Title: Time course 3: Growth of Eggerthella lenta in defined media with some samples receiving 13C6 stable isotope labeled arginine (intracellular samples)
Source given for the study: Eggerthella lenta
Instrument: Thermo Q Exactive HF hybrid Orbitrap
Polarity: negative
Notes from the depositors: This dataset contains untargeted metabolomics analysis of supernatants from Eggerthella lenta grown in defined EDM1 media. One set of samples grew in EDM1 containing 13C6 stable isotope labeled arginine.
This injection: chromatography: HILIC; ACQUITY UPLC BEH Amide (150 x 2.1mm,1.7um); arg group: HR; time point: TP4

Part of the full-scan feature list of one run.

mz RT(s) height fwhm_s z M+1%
154.062 565 4.6e6 5 1 6
131.083 565 3.9e5 3 - -
179.125 566 8.1e7 4 - -
173.104 566 5.4e6 4 1 6
136.099 566 5.4e6 4 - -
178.121 566 4.2e6 4 - -
359.257 566 2.3e6 4 - -
405.262 566 1.3e6 3 - -
180.122 566 1.2e6 4 - -
117.019 566 9.5e5 7 - -
100.934 566 5.5e5 3 - -
457.234 566 4.4e5 6 - -
181.129 566 3.7e5 4 - -
353.236 566 3.3e5 3 - -
358.253 566 2.5e5 3 - -
135.096 566 2.2e5 4 - -
277.102 567 1.6e6 5 - -
162.098 567 5.9e5 4 - -
225.130 567 5.6e5 4 - -
585.394 567 4.9e5 4 1 4
539.389 567 3.0e5 4 - -
78.959 568 8.9e5 5 - -
179.079 568 6.5e5 4 - -
112.986 568 5.6e5 15 - -
637.366 568 4.0e5 5 - -
89.025 569 2.3e5 21 - -
78.959 570 6.4e5 2 - -
96.970 571 7.9e6 11 1 0
473.056 571 2.2e5 7 - -
117.019 574 1.0e6 29 - -
154.062 574 8.2e5 4 1 7
116.035 574 7.1e5 14 - -
78.959 574 6.8e5 4 - -
89.025 574 2.3e5 8 - -
136.099 575 1.2e6 4 - -
323.033 575 2.5e5 4 1 14
116.929 576 1.4e6 53 - -
194.947 576 1.7e6 22 1 0
61.988 576 1.4e6 12 - -
176.936 576 5.0e5 21 - -
